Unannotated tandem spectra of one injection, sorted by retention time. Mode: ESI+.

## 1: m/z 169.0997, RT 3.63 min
Very strong (over 60%): m/z 98.0591
Strong (25 to 60%): m/z 96.0788
Medium (5 to 25%): m/z 95.0517 106.0670 108.0773 113.1003 115.0667 124.0718 125.1117

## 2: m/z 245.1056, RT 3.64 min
Very strong (over 60%): m/z 125.0713
Strong (25 to 60%): m/z 181.1001
Medium (5 to 25%): m/z 98.0577 126.0738
Weak (up to 5%): m/z 97.0713 153.0971 182.1049

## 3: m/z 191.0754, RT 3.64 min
Very strong (over 60%): m/z 103.0517 104.0552
Strong (25 to 60%): m/z 106.0384 107.0522 115.0499 117.0715 121.0295 131.0494
Medium (5 to 25%): m/z 91.0565 92.0538 97.0333 102.0363 105.0596 119.0455 120.0483 122.0201 125.0201 133.1050

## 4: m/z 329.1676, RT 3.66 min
Very strong (over 60%): m/z 329.1703
Strong (25 to 60%): m/z 311.1572
Medium (5 to 25%): m/z 109.0791 122.0609 123.0879 125.0719 133.0396 147.0449 243.0146 264.0735 279.0385 283.1685 288.1650 293.1213 296.1250 298.2441 313.1299 327.0786

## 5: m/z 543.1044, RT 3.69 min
Very strong (over 60%): m/z 543.1000
Medium (5 to 25%): m/z 253.0270 296.0833 297.1335 298.1028 299.0125 299.1361 300.1196 301.1395 302.1466 303.1399 317.0262 340.0493 341.0408 479.0934
Weak (up to 5%): m/z 318.0182 339.0507 480.0946

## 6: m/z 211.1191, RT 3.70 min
Very strong (over 60%): m/z 114.0824 115.0548
Strong (25 to 60%): m/z 98.0572 99.0604 116.0516
Medium (5 to 25%): m/z 98.0006 108.0743 109.0349 111.0309 112.0321 120.0725 124.0865 134.0549 137.1069 139.0480 140.0491 169.1291 211.1220

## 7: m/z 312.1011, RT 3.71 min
Very strong (over 60%): m/z 312.1000
Medium (5 to 25%): m/z 99.0041 104.0684 107.0503 108.0411 110.0664 111.0872 113.0268 123.0731 126.0953 136.0660 164.9359 269.1076 273.1277 293.1595 294.0870
Weak (up to 5%): m/z 141.0742 267.1589

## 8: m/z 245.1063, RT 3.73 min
Very strong (over 60%): m/z 125.0704
Strong (25 to 60%): m/z 181.0998
Medium (5 to 25%): m/z 98.0583 126.0707 182.1007
Weak (up to 5%): m/z 108.0493 153.1043

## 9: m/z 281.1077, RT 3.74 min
Very strong (over 60%): m/z 281.1080
Medium (5 to 25%): m/z 95.0459 96.0646 110.0815 121.0296 123.0779 127.0386 152.0901 167.0791 252.9576 261.1027 262.1479
Weak (up to 5%): m/z 98.9759 107.0412 124.0809 129.0594 147.0626 264.0715

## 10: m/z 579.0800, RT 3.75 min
Very strong (over 60%): m/z 334.9917 336.9898 543.1010
Strong (25 to 60%): m/z 317.0306 334.1491 335.1328 336.1155 376.0161 544.1058
Medium (5 to 25%): m/z 299.0146 319.0199 332.9852 333.1427 337.1339 338.1623 340.0392 412.0563 542.0920

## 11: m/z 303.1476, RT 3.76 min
Very strong (over 60%): m/z 111.0422 159.0624
Strong (25 to 60%): m/z 99.0197 107.0548 126.0419 147.0937 162.0769 282.0392 283.0330 284.1443 287.0594 289.0980 301.1273
Medium (5 to 25%): m/z 155.0577 257.1186 266.0592 272.9728 284.9611

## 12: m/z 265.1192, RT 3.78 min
Very strong (over 60%): m/z 107.0518
Strong (25 to 60%): m/z 113.0644
Medium (5 to 25%): m/z 91.0523 94.0626 103.0521 105.0341 108.0707 115.0492 121.0651 122.0590 123.0645 124.0878 130.0701 136.0519 143.0889 144.0484 160.0865 161.0976

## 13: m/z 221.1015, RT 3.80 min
Very strong (over 60%): m/z 107.0513
Medium (5 to 25%): m/z 91.0501 105.0590 106.0588 108.0535 115.0498
Weak (up to 5%): m/z 93.0515 104.0484 109.0542 110.0521 111.0441 116.0509 119.0398 121.0899 122.0568 132.0760 136.0868 147.0626

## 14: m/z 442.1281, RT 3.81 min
Very strong (over 60%): m/z 107.0471
Strong (25 to 60%): m/z 267.0776
Medium (5 to 25%): m/z 91.0484 120.0468 125.0923 136.0757 268.0945 269.0717 275.9726 285.0953 359.2556 363.0295 405.1024
Weak (up to 5%): m/z 121.0615 296.9799 379.0920 394.0887 429.0489

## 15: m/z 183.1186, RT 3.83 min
Very strong (over 60%): m/z 100.0749
Strong (25 to 60%): m/z 97.9668 99.0874 101.0668 106.0272 118.0747 121.0176 122.0662 123.0443 137.0957 139.0791 141.0575 181.1439
Medium (5 to 25%): m/z 99.9923 105.0408 108.0742 135.0834 148.9632

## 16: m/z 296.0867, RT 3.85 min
Very strong (over 60%): m/z 100.0703 278.0690
Strong (25 to 60%): m/z 95.0427 98.0562 122.0714 131.0534 279.0982 294.1454
Medium (5 to 25%): m/z 105.0768 107.0559 120.0844 123.0770 128.0706 136.0991 148.0706 148.1173 162.0604 175.0650

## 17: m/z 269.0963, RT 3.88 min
Very strong (over 60%): m/z 100.0749
Medium (5 to 25%): m/z 101.0720 105.0644 107.0822 108.0459 109.0562 111.9546 119.0543 120.0414 122.0824 125.0677 130.1573 153.0489 225.0660 267.1092
Weak (up to 5%): m/z 56.9226 126.0870

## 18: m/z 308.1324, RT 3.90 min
Very strong (over 60%): m/z 308.1364
Medium (5 to 25%): m/z 100.0704 107.0430 130.0614 293.1573
Weak (up to 5%): m/z 99.9706 110.0645 115.0555 118.0656 126.0534 134.0313 136.0549 137.0434 164.1027 278.1115 290.1667 292.0927 306.1161

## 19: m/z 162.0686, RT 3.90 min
Very strong (over 60%): m/z 120.0549
Medium (5 to 25%): m/z 91.0463 103.0591 104.0423 106.0661 108.0633 121.0499

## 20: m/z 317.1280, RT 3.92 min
Very strong (over 60%): m/z 130.0590 136.0790
Strong (25 to 60%): m/z 94.0604 103.0497 115.0439 120.0789 124.0732 126.0329 131.0730 132.0388 258.1102 269.9925 270.0616 271.0702 271.1448 300.1278 302.0910 314.0250

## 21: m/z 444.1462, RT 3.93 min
Very strong (over 60%): m/z 269.0934
Medium (5 to 25%): m/z 114.0962 119.0174 121.0751 130.1636 267.0991 267.9844 268.0622 270.1056 271.0660 276.1120 282.0477 292.1105 307.0750 320.1577 322.0782 335.0665 399.0793

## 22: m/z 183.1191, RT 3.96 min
Very strong (over 60%): m/z 98.0541 100.0743 108.0673
Strong (25 to 60%): m/z 91.0509 92.0483 94.9964 104.0407 105.0469 107.0610 109.0919 113.9568 127.0709 157.0854 165.0985
Medium (5 to 25%): m/z 95.0537 110.9884 116.0489 154.0332

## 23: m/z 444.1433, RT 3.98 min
Very strong (over 60%): m/z 269.0931
Strong (25 to 60%): m/z 267.0783
Medium (5 to 25%): m/z 108.0455 109.0458 158.0989 176.0841 264.0688 268.0773 270.0953 277.1166 301.0961 314.0450 328.1797 335.0707 387.1717 396.1200 424.3038 442.1773

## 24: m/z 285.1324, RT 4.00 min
Very strong (over 60%): m/z 95.0835 108.1039 257.1543 267.0706
Strong (25 to 60%): m/z 91.0490 106.0701 107.0877 109.0453 119.0861 120.0765 121.0957 123.0801 124.0810 126.0318 134.0651 146.1548 251.1647 283.0805

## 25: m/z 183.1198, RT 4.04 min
Very strong (over 60%): m/z 100.0714
Strong (25 to 60%): m/z 98.0056 98.9700 111.0485 115.0640 121.0807 126.0530 127.0724 128.0828
Medium (5 to 25%): m/z 97.9512 98.0586 99.0471 108.1341 110.0538 113.0225 113.0973

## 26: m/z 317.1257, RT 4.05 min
Very strong (over 60%): m/z 130.0611 317.1262
Strong (25 to 60%): m/z 105.0680 107.0509
Medium (5 to 25%): m/z 108.0500 111.0568 112.0589 132.0836 134.0578 148.0443 156.0925 158.0605 260.0575 281.0328 282.0742 287.0619 297.1452 315.0309

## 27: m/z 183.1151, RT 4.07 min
Very strong (over 60%): m/z 100.0778 107.0463
Strong (25 to 60%): m/z 93.0303 94.0656 97.9808 99.0884 109.0880 111.1139 112.0689 114.9744 118.0537 120.0801 123.0622 126.0583 127.0831 136.0181 149.1545 166.0731

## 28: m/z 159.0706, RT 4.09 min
Very strong (over 60%): m/z 103.0551 130.0687
Medium (5 to 25%): m/z 91.0525 96.0377 100.0258 101.0024 101.9121 102.0282 105.0598 112.0166 112.0812 118.0303 120.0552 123.0471 129.0563 147.0618
Weak (up to 5%): m/z 130.8886 133.9089

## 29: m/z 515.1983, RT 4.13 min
Very strong (over 60%): m/z 269.0907
Medium (5 to 25%): m/z 125.0692 267.0867 268.1070 270.0996 271.0967 277.1071 285.1248 317.1188
Weak (up to 5%): m/z 116.0516 134.0686 272.1165 275.1105 319.0595 337.0333 405.0601 406.1154 476.1996

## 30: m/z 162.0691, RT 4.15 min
Very strong (over 60%): m/z 120.0568
Medium (5 to 25%): m/z 93.0395 105.0630 118.0438 121.0525
Weak (up to 5%): m/z 92.0286 103.0333 106.0761 113.1225 115.0461 135.0683 136.0488 143.9851

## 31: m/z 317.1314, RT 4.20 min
Very strong (over 60%): m/z 130.0655 158.0637
Strong (25 to 60%): m/z 102.0432 103.0480 106.0647 115.0565 118.1039 131.0739 277.1706 285.0741 298.0893 299.2078 300.1305 315.1436
Medium (5 to 25%): m/z 132.1020 152.0752 274.8984 284.7217

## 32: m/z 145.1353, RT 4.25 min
Very strong (over 60%): m/z 112.0234
Strong (25 to 60%): m/z 113.0300
Medium (5 to 25%): m/z 94.9908 98.0123 114.0426 115.0191 117.0708 126.0426 126.0830
Weak (up to 5%): m/z 112.9376 113.8698

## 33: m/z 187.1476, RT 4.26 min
Very strong (over 60%): m/z 128.1024
Strong (25 to 60%): m/z 104.0513 129.0448 145.1333
Medium (5 to 25%): m/z 86.0916 97.9689 105.0617 106.0358 107.0467 110.0266 112.0285 114.0708 117.0318 118.0631 122.0582 124.0760 157.0729 170.0728

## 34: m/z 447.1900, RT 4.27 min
Very strong (over 60%): m/z 447.1897
Strong (25 to 60%): m/z 277.1140
Medium (5 to 25%): m/z 107.0537 109.0662 110.0679 123.0750 171.1417 261.1107 272.1209 275.1209 284.1132 322.1009 356.1598 372.0677 407.1418 411.1642 429.1752 430.1813

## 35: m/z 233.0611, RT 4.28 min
Very strong (over 60%): m/z 130.0643
Strong (25 to 60%): m/z 103.0508 107.0484 108.0523 110.9848 115.0365 127.0412 141.0551
Medium (5 to 25%): m/z 97.0073 104.0327 118.0711 126.0282 126.9831 133.0511 134.0471 136.0815 137.0234 145.1003

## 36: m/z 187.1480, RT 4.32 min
Very strong (over 60%): m/z 128.1058
Strong (25 to 60%): m/z 145.1316
Medium (5 to 25%): m/z 86.0458 104.0513 105.0501 106.0511 110.0594 115.0512 116.0359 129.1441 130.0615 131.0648 143.0844 146.0595 156.0484
Weak (up to 5%): m/z 103.1200 126.0309 134.0451

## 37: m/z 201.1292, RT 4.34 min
Very strong (over 60%): m/z 123.0753
Strong (25 to 60%): m/z 95.0566 128.1039
Medium (5 to 25%): m/z 104.0432 108.0525 109.0698 110.0378 111.0695 112.1124 115.0585 118.0555 119.0575 124.0874 129.0503 135.0939 138.0879 146.0862 154.1305

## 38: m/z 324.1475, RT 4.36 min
Very strong (over 60%): m/z 324.1450
Medium (5 to 25%): m/z 110.0721 122.0638 130.0634 265.1077 289.0491 307.1038 308.1428 322.1490
Weak (up to 5%): m/z 112.0909 113.0788 124.0718 131.0681 132.0761 261.1463 292.1104 304.0999 306.0891

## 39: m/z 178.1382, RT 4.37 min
Very strong (over 60%): m/z 109.0705 120.0546
Strong (25 to 60%): m/z 96.0519 97.0809 102.0421 103.0487 108.0632 132.0604
Medium (5 to 25%): m/z 99.0896 104.9923 106.0700 107.0631 110.0823 130.0001 130.0606 144.0614 160.0971 162.0592

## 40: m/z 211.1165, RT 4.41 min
Very strong (over 60%): m/z 114.0899 115.0508
Strong (25 to 60%): m/z 94.0588 99.0535 107.0669 109.0750 123.0887 135.0958
Medium (5 to 25%): m/z 93.0512 95.0634 96.0806 97.0736 98.0628 102.0409 111.0609 113.1166 121.0853 141.0531

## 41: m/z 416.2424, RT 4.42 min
Very strong (over 60%): m/z 416.2456
Medium (5 to 25%): m/z 108.0773 114.0925 119.0530 138.0540 154.0815 260.0533 279.9832 284.0528 293.1189 315.0889 330.0391 333.0519 372.1717 383.1124 398.2307 400.1806 414.2090

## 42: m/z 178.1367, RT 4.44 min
Very strong (over 60%): m/z 109.0763 120.0580 121.0708
Strong (25 to 60%): m/z 92.0419 93.0544 102.0375 104.0472 106.0624 109.0048 115.0399 119.0559 123.0892 130.0636 133.0778 136.0632 137.1081 144.0603 178.1368

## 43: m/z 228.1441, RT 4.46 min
Very strong (over 60%): m/z 108.0550 113.0346 113.1090 141.1085
Strong (25 to 60%): m/z 98.0444
Medium (5 to 25%): m/z 85.0389 86.0925 94.0575 96.0786 97.0756 107.0524 109.0690 114.1074 115.0973 124.0840 125.0345 136.0800 137.0522

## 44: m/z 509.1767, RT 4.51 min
Very strong (over 60%): m/z 285.1370
Strong (25 to 60%): m/z 110.0737 277.1122 281.0992 509.1743
Medium (5 to 25%): m/z 94.0663 108.0527 121.0753 130.0659 252.0695 259.0861 275.1135 276.1111 279.1133 282.1225 283.1174 336.0494 476.1398

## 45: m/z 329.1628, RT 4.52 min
Very strong (over 60%): m/z 329.1579
Medium (5 to 25%): m/z 144.0493 283.0647 300.0563 310.1096 311.1605 312.1607 327.1257
Weak (up to 5%): m/z 102.1349 105.0301 110.0832 111.0463 111.0927 120.0750 121.0713 283.9879 293.0917 313.1351

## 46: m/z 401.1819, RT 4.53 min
Very strong (over 60%): m/z 401.1823
Strong (25 to 60%): m/z 110.0676
Medium (5 to 25%): m/z 108.0480 120.0638 130.0635 254.0733 277.1248 366.1674 374.0970 383.1566 384.1414 385.1826 399.0981
Weak (up to 5%): m/z 111.0635 113.0396 118.0650 341.0702 373.1754

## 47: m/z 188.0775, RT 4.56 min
Very strong (over 60%): m/z 97.0058 106.0650
Strong (25 to 60%): m/z 99.0225 107.0712 138.0362 139.0450 170.0654
Medium (5 to 25%): m/z 94.0593 104.0488 108.0756 112.0183 113.0293 115.0516 124.0184 128.1049 140.0501 152.0583 172.0630

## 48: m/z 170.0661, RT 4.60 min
Very strong (over 60%): m/z 126.0334
Strong (25 to 60%): m/z 97.9689 106.0310 107.0740 108.0356 109.0597 111.1028 112.0705 113.0625 119.0753 123.0870 125.0355 136.0703 139.0367 151.0848
Medium (5 to 25%): m/z 97.0088 139.9753 159.0969

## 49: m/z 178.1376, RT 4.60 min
Very strong (over 60%): m/z 106.0584 108.0798 109.0698 121.0726 136.0504
Strong (25 to 60%): m/z 94.0505 105.0512 133.0710 135.0925 149.0994
Medium (5 to 25%): m/z 91.0505 93.0434 103.0462 104.0555 107.0639 117.0676 130.0672 134.0833

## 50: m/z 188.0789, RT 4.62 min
Very strong (over 60%): m/z 97.0061 99.0240 106.0637 140.0503
Strong (25 to 60%): m/z 107.0713 138.0365 139.0438 170.0642
Medium (5 to 25%): m/z 93.0513 108.0721 111.0287 112.0215 124.0180 128.1077 141.0471 152.0500 171.0672
Weak (up to 5%): m/z 118.0568

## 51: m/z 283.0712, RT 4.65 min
Very strong (over 60%): m/z 283.0751
Strong (25 to 60%): m/z 110.0706 123.0802
Medium (5 to 25%): m/z 93.0424 98.0576 103.0573 106.0700 107.0671 117.0579 118.0589 122.0703 130.0596 132.0865 257.1459 265.0612 266.0754 267.0975 268.1083

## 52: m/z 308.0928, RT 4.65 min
Very strong (over 60%): m/z 136.0673 290.0889
Strong (25 to 60%): m/z 116.0762 118.0594 120.0539 130.0756 169.0206 259.1623 262.0844 273.0845 293.1511
Medium (5 to 25%): m/z 91.0465 95.0547 111.0529 151.0578 155.0688 225.2664 268.9336

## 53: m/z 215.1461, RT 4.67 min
Very strong (over 60%): m/z 111.0586 114.0747 130.0642
Strong (25 to 60%): m/z 93.0405 94.0599 96.0259 99.0409 101.0719 107.0521 108.0690 110.0568 112.0471 113.0623 115.0559 121.0693 122.0959 141.1188 153.1420

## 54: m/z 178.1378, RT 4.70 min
Very strong (over 60%): m/z 108.0775 178.1370
Strong (25 to 60%): m/z 97.0737 106.0679 109.0790 121.0748 135.0889
Medium (5 to 25%): m/z 94.0671 104.0509 105.0629 107.0673 118.0622 119.0619 122.0824 123.0857 133.0765 134.0782 136.0720

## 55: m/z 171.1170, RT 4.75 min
Very strong (over 60%): m/z 98.0936
Strong (25 to 60%): m/z 99.0883
Medium (5 to 25%): m/z 96.0792 100.0670 102.0540 112.0233 113.0402 123.0910 126.0541 145.0732
Weak (up to 5%): m/z 130.9238

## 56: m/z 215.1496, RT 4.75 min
Very strong (over 60%): m/z 101.0625 113.0672 169.1291
Strong (25 to 60%): m/z 96.0466 111.0509 114.0464 114.0798 141.1371
Medium (5 to 25%): m/z 94.0573 104.0443 107.0960 112.0726 117.0828 121.0129 126.1221 135.0119 141.0870 187.1381

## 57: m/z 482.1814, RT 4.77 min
Very strong (over 60%): m/z 412.1323 413.1484
Strong (25 to 60%): m/z 436.1738
Medium (5 to 25%): m/z 130.0590 136.8398 141.0998 267.0766 277.0901 298.0887 328.1086 329.1110 351.0526 394.1562 395.1383 414.1515 435.1761 439.1573 453.1691

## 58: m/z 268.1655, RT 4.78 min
Very strong (over 60%): m/z 96.0372 125.0689 154.0706
Strong (25 to 60%): m/z 94.0601 98.0497 103.0562 105.0410 108.0721 112.0760 113.0292 115.0452 121.0490 124.0697 134.0316 139.0841 194.0734 203.0816 250.0999

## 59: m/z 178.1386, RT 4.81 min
Very strong (over 60%): m/z 108.0758 178.1388
Strong (25 to 60%): m/z 109.0765 121.0737 135.0915
Medium (5 to 25%): m/z 91.0504 94.0611 95.0580 97.0747 103.0496 106.0631 107.0603 120.0800 122.0822 123.0875 130.0642 132.0729 133.0717

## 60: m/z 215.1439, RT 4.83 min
Very strong (over 60%): m/z 113.0736
Strong (25 to 60%): m/z 96.0392 98.0503 107.0567 109.0474 109.0973 114.0822 115.0532 117.0583 126.1155 135.1038 141.1071
Medium (5 to 25%): m/z 101.0665 104.0439 110.0545 116.0599 133.0778 140.0522

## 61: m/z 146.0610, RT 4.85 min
Very strong (over 60%): m/z 113.0276
Strong (25 to 60%): m/z 112.0171 114.0303 115.0428
Medium (5 to 25%): m/z 112.8437 113.1413 128.0373 134.9008

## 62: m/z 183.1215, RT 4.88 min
Very strong (over 60%): m/z 121.0702 123.0841 136.0768
Strong (25 to 60%): m/z 104.0458 106.0597 109.1007 122.0794 124.0909 135.0953
Medium (5 to 25%): m/z 96.0645 105.0473 109.0045 111.0628 113.0192 120.0709 133.1014 154.1189 179.0547

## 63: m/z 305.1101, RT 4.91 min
Very strong (over 60%): m/z 123.0748
Strong (25 to 60%): m/z 111.0234 122.0736 124.0884 277.1129 278.1055 279.1095 289.1236
Medium (5 to 25%): m/z 97.0625 104.0469 105.0532 109.0452 113.0997 118.0579 147.0536 173.0151 287.1576 303.1751

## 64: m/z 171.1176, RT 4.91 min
Very strong (over 60%): m/z 98.0884
Strong (25 to 60%): m/z 126.0857
Medium (5 to 25%): m/z 82.9751 95.0638 99.0180 99.0910 100.0724 103.9490 104.0269 107.0457 109.0850 111.1042 122.0860 123.0671 127.0554 128.0517 131.0549 152.0102

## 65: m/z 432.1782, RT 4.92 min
Very strong (over 60%): m/z 302.1082
Strong (25 to 60%): m/z 123.0805
Medium (5 to 25%): m/z 118.0617 303.1165 304.1136 326.1637 413.1430 414.1612
Weak (up to 5%): m/z 113.0816 154.0900 217.0750 244.1205 285.0791 317.1418 318.0192 324.1361 337.0987 380.0232

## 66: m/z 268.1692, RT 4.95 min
Very strong (over 60%): m/z 125.0712
Strong (25 to 60%): m/z 85.0800 95.0737 98.0582 111.0707 114.0340 115.0566 115.9616 117.0512 120.0814 121.0277 122.0621 123.0773 130.0651 134.0570 160.0961 170.0924 226.1687

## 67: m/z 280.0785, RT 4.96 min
Very strong (over 60%): m/z 130.0562 262.0693
Strong (25 to 60%): m/z 93.0560 106.0638 107.0455 108.0477 110.0824 112.0355 122.0698 125.0739 138.1135 148.0984 149.0135 158.0499 185.9512 262.1963 265.1008 277.0685

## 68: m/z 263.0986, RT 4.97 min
Very strong (over 60%): m/z 123.0777
Strong (25 to 60%): m/z 103.0569 109.0746 122.0680 261.1199
Medium (5 to 25%): m/z 93.0450 94.0488 104.0498 105.0692 110.0911 115.0484 117.0619 125.0699 130.0663 131.0676 132.0398 135.0423 139.0589

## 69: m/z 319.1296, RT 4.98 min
Very strong (over 60%): m/z 301.1235
Strong (25 to 60%): m/z 112.0756 282.0976 299.1249 300.0981 317.1194
Medium (5 to 25%): m/z 96.0609 103.0461 126.0402 130.0919 139.0557 142.0670 165.9319 181.0719 273.1008 281.1215 302.1248 303.1014

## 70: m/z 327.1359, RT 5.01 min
Very strong (over 60%): m/z 109.0771 110.0695 130.0647 145.0820 173.0711 308.1327 325.1380
Strong (25 to 60%): m/z 100.0721 111.1022 112.0307 115.0533 118.0644 123.0789 143.0723 267.1635 292.0923 309.1192 311.1702

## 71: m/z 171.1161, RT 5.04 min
Very strong (over 60%): m/z 98.0929
Strong (25 to 60%): m/z 97.0637 114.0890 126.0910
Medium (5 to 25%): m/z 87.0923 96.0523 98.9627 99.0258 99.0942 107.0605 109.0692 113.0237 122.0798 127.0755 128.0513 138.0797 139.1267 155.0632

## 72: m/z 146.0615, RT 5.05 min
Very strong (over 60%): m/z 89.0325 104.0475 118.0601 146.0651
Strong (25 to 60%): m/z 91.0491 101.0119 112.0157 113.0287 115.0525 116.0243 128.0469
Medium (5 to 25%): m/z 106.0687 114.0207 117.1030 129.0569

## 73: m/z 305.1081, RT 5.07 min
Very strong (over 60%): m/z 305.1099
Strong (25 to 60%): m/z 277.1117
Medium (5 to 25%): m/z 107.0561 122.0714 123.0811 286.0939 288.1101
Weak (up to 5%): m/z 93.0127 94.0471 109.0551 120.0645 121.0788 129.0706 146.0607 238.2083 260.0807 278.1151 303.1254

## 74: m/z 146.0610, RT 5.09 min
Very strong (over 60%): m/z 91.0494 104.0482 146.0621
Strong (25 to 60%): m/z 117.0548 128.0462
Medium (5 to 25%): m/z 89.0343 112.0187 116.0529 118.0652 127.0350 130.0326 131.0618
Weak (up to 5%): m/z 91.1165 100.9465 117.9554 118.1299

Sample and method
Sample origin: Bacteria (unidentified marine isolate)
Instrument: micrOTOF-Q II
Extract: ethyl acetate
Setting: cnidarian-associated
Medium: A1 liquid medium
Material: bacterial culture extract
Insecticidal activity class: C
Method: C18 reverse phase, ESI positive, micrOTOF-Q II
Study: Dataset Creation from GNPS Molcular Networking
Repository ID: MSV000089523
